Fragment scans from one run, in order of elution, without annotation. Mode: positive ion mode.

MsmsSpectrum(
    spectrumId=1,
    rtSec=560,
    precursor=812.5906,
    data=[
    (812.598, 97),
    (810.617, 60),
    (810.120, 100),
    (809.615, 66),
    (808.684, 13),
    (499.342, 18),
    (365.132, 47),
    (338.102, 10),
    (337.100, 18),
    (283.263, 40),
    (233.176, 9),
    (173.151, 13),
    (117.091, 14),
    (115.113, 12)
]
)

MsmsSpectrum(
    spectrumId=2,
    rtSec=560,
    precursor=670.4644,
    data=[
    (670.468, 28),
    (668.491, 21),
    (667.992, 52),
    (667.616, 3),
    (667.491, 100),
    (666.989, 84),
    (659.977, 4),
    (658.983, 4),
    (658.475, 5),
    (365.141, 4),
    (272.191, 4),
    (175.131, 3),
    (173.153, 8),
    (115.111, 3)
]
)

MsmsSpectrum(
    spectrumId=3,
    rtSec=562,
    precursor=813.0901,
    data=[
    (813.095, 61),
    (811.120, 43),
    (810.615, 51),
    (810.113, 100),
    (809.749, 14),
    (809.614, 81),
    (775.576, 13),
    (365.134, 16),
    (283.260, 17),
    (233.173, 14),
    (174.154, 11),
    (173.151, 28),
    (117.092, 25),
    (115.109, 28)
]
)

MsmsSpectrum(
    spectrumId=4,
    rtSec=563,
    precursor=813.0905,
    data=[
    (813.099, 65),
    (811.117, 31),
    (810.615, 73),
    (810.111, 86),
    (809.674, 17),
    (809.612, 100),
    (366.138, 14),
    (365.134, 45),
    (284.260, 11),
    (283.262, 15),
    (231.194, 13),
    (173.153, 18),
    (117.089, 21),
    (115.110, 21)
]
)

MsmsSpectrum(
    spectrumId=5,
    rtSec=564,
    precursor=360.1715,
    data=[
    (164.079, 12),
    (163.074, 100),
    (106.037, 6),
    (105.033, 35)
]
)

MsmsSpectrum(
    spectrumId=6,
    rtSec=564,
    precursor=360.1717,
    data=[
    (164.077, 13),
    (163.074, 100),
    (105.033, 26)
]
)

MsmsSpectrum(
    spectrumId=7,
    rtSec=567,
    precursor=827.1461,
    data=[
    (827.149, 15),
    (825.646, 100),
    (825.436, 13),
    (825.144, 13),
    (824.563, 10),
    (552.546, 11),
    (367.328, 9),
    (365.138, 22),
    (323.291, 11),
    (312.293, 13),
    (233.169, 12),
    (173.151, 16),
    (115.110, 11),
    (115.079, 9)
]
)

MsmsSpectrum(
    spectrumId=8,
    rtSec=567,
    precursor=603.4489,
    data=[
    (601.447, 37),
    (601.210, 9),
    (598.467, 11),
    (588.518, 9),
    (366.138, 25),
    (365.134, 100),
    (337.103, 11),
    (321.912, 9),
    (319.182, 18),
    (318.173, 12),
    (317.169, 49),
    (283.261, 12),
    (261.108, 24),
    (173.156, 9)
]
)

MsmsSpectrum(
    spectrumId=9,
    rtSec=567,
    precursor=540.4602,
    data=[
    (538.431, 11),
    (524.408, 11),
    (523.488, 16),
    (522.479, 27),
    (504.476, 10),
    (365.134, 13),
    (338.107, 15),
    (250.251, 13),
    (226.946, 11),
    (212.138, 12),
    (211.131, 100),
    (193.120, 33),
    (175.112, 10),
    (129.054, 12)
]
)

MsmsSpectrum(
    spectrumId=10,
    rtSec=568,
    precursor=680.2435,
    data=[
    (367.142, 6),
    (366.136, 23),
    (365.135, 100),
    (339.107, 3),
    (338.109, 15),
    (337.102, 45),
    (269.712, 2)
]
)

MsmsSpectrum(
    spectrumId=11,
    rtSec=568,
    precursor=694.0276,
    data=[
    (694.030, 100),
    (692.527, 12),
    (691.475, 12),
    (685.022, 20),
    (381.104, 10),
    (365.139, 6),
    (351.103, 8),
    (283.263, 7),
    (269.715, 8),
    (234.178, 9),
    (231.196, 8),
    (173.153, 11),
    (117.091, 9),
    (115.111, 9)
]
)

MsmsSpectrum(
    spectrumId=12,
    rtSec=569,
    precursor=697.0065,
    data=[
    (697.011, 35),
    (695.025, 14),
    (694.530, 66),
    (694.032, 100),
    (693.531, 33),
    (686.019, 17),
    (685.514, 14),
    (381.108, 11),
    (365.134, 12),
    (337.100, 12),
    (283.264, 10),
    (173.152, 18),
    (117.090, 12),
    (115.113, 9)
]
)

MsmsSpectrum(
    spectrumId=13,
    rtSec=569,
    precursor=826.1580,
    data=[
    (826.149, 100),
    (824.639, 18),
    (823.746, 19),
    (823.664, 16),
    (823.585, 37),
    (822.625, 16),
    (822.122, 17),
    (624.486, 17),
    (563.502, 21),
    (365.129, 26),
    (325.198, 19),
    (323.292, 21),
    (175.133, 22),
    (173.154, 37)
]
)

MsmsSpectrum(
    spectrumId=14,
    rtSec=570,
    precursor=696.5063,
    data=[
    (696.509, 81),
    (694.532, 47),
    (694.033, 98),
    (693.532, 100),
    (686.015, 5),
    (685.521, 5),
    (685.020, 12),
    (381.107, 9),
    (353.074, 6),
    (269.715, 6),
    (233.173, 6),
    (173.152, 14),
    (117.092, 6),
    (115.112, 14)
]
)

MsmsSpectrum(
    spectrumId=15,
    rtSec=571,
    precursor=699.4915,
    data=[
    (699.489, 30),
    (697.512, 16),
    (697.012, 68),
    (696.512, 100),
    (696.010, 77),
    (687.503, 6),
    (429.283, 6),
    (343.150, 11),
    (309.278, 14),
    (231.199, 11),
    (173.153, 10),
    (163.074, 16),
    (117.089, 6),
    (115.112, 6)
]
)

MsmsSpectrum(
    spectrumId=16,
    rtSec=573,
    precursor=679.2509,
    data=[
    (367.139, 4),
    (366.137, 30),
    (365.135, 100),
    (339.108, 3),
    (338.107, 14),
    (337.103, 78),
    (173.153, 3),
    (115.109, 3)
]
)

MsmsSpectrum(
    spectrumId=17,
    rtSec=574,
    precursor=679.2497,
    data=[
    (367.140, 3),
    (366.138, 23),
    (365.135, 100),
    (338.107, 10),
    (337.103, 52),
    (173.152, 2)
]
)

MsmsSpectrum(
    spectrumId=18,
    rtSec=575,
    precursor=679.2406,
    data=[
    (367.140, 6),
    (366.138, 31),
    (365.134, 100),
    (338.106, 11),
    (337.103, 54),
    (174.157, 2),
    (173.156, 2)
]
)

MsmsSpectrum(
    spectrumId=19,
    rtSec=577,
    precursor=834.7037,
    data=[
    (834.702, 100),
    (833.130, 15),
    (832.652, 11),
    (573.704, 10),
    (365.139, 11),
    (327.756, 9),
    (310.284, 21),
    (309.278, 43),
    (307.264, 11),
    (301.204, 11),
    (272.198, 11),
    (244.161, 10),
    (185.129, 10),
    (118.095, 10)
]
)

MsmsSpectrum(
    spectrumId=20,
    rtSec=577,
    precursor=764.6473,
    data=[
    (764.656, 100),
    (762.632, 20),
    (761.661, 19),
    (366.147, 15),
    (365.136, 23),
    (349.251, 16),
    (324.300, 17),
    (323.292, 18),
    (307.262, 19),
    (284.264, 30),
    (283.261, 74),
    (269.715, 17),
    (233.175, 22),
    (175.133, 15)
]
)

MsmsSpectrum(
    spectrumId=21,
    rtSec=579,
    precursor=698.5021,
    data=[
    (696.506, 27),
    (696.004, 56),
    (682.474, 47),
    (681.468, 70),
    (547.400, 32),
    (381.109, 21),
    (309.274, 20),
    (269.719, 17),
    (243.169, 18),
    (231.195, 17),
    (185.134, 16),
    (163.073, 51),
    (119.085, 100),
    (117.090, 17)
]
)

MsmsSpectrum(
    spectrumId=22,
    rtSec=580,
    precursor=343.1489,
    data=[
    (341.264, 11),
    (327.194, 6),
    (309.209, 7),
    (273.194, 6),
    (225.103, 5),
    (200.886, 7),
    (177.058, 6),
    (164.080, 25),
    (163.074, 100),
    (155.105, 6),
    (141.110, 5),
    (113.977, 6),
    (105.034, 50),
    (104.905, 6)
]
)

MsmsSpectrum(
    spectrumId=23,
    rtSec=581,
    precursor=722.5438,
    data=[
    (720.643, 78),
    (719.556, 42),
    (599.285, 34),
    (463.379, 26),
    (383.114, 33),
    (382.113, 30),
    (381.109, 52),
    (365.144, 26),
    (337.100, 33),
    (309.273, 29),
    (283.259, 100),
    (177.088, 33),
    (173.153, 87),
    (117.088, 26)
]
)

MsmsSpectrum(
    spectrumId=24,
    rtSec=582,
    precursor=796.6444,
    data=[
    (796.642, 100),
    (794.689, 16),
    (794.078, 14),
    (793.654, 12),
    (473.867, 12),
    (458.674, 11),
    (366.190, 14),
    (365.138, 13),
    (244.167, 13),
    (231.195, 16),
    (228.201, 18),
    (227.201, 14),
    (158.125, 12),
    (115.112, 12)
]
)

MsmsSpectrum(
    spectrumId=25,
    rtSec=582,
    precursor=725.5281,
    data=[
    (725.529, 72),
    (723.558, 48),
    (723.325, 17),
    (723.055, 99),
    (722.551, 100),
    (722.327, 12),
    (722.195, 11),
    (721.876, 9),
    (721.650, 8),
    (382.108, 8),
    (381.109, 23),
    (337.105, 16),
    (173.154, 18),
    (115.113, 13)
]
)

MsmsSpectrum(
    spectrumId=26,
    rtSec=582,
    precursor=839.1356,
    data=[
    (839.136, 100),
    (836.710, 19),
    (836.612, 18),
    (835.713, 16),
    (835.642, 16),
    (662.600, 16),
    (564.503, 12),
    (365.134, 17),
    (337.104, 12),
    (310.282, 15),
    (309.274, 14),
    (227.197, 24),
    (173.152, 12),
    (145.124, 12)
]
)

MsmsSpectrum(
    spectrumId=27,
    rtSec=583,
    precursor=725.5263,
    data=[
    (725.530, 67),
    (723.555, 41),
    (723.053, 73),
    (722.551, 100),
    (722.324, 11),
    (721.515, 8),
    (721.323, 6),
    (714.540, 9),
    (714.037, 9),
    (417.217, 7),
    (381.105, 12),
    (337.106, 8),
    (173.153, 18),
    (117.090, 9)
]
)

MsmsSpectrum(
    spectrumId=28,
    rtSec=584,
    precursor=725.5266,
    data=[
    (725.530, 96),
    (723.557, 70),
    (723.054, 100),
    (722.553, 96),
    (722.320, 7),
    (722.050, 7),
    (714.542, 12),
    (381.107, 9),
    (337.104, 7),
    (233.175, 8),
    (231.194, 7),
    (175.137, 10),
    (173.154, 14),
    (115.114, 9)
]
)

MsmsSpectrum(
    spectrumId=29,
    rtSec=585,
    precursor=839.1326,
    data=[
    (839.134, 100),
    (837.114, 18),
    (836.611, 16),
    (835.701, 13),
    (834.710, 15),
    (506.385, 13),
    (405.324, 12),
    (337.107, 12),
    (309.277, 19),
    (231.196, 13),
    (227.196, 22),
    (173.153, 29),
    (133.084, 13),
    (117.090, 21)
]
)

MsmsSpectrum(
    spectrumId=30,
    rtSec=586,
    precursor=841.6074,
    data=[
    (841.611, 49),
    (839.642, 24),
    (839.134, 100),
    (838.630, 44),
    (561.390, 7),
    (429.290, 7),
    (337.105, 9),
    (327.756, 7),
    (289.236, 8),
    (233.172, 9),
    (231.195, 10),
    (227.200, 14),
    (173.154, 10),
    (115.111, 16)
]
)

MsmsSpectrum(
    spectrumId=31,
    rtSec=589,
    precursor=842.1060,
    data=[
    (842.117, 35),
    (840.140, 31),
    (839.640, 52),
    (839.233, 14),
    (839.139, 100),
    (838.632, 46),
    (579.510, 10),
    (366.146, 15),
    (241.197, 10),
    (233.174, 20),
    (231.194, 17),
    (175.130, 10),
    (173.154, 17),
    (115.112, 22)
]
)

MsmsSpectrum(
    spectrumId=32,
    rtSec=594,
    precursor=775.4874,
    data=[
    (771.655, 17),
    (760.024, 11),
    (573.785, 10),
    (560.297, 9),
    (482.749, 9),
    (366.139, 19),
    (365.137, 100),
    (283.251, 8),
    (261.109, 9),
    (247.024, 9),
    (198.061, 9),
    (185.115, 10),
    (169.202, 9),
    (135.005, 10)
]
)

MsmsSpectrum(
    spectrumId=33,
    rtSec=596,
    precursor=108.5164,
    data=[
    (100.955, 35),
    (100.015, 50),
    (99.011, 100),
    (98.958, 44),
    (90.005, 42),
    (89.007, 40)
]
)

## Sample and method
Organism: Homo sapiens
Mass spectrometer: maXis
Run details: material: skin swab
Title: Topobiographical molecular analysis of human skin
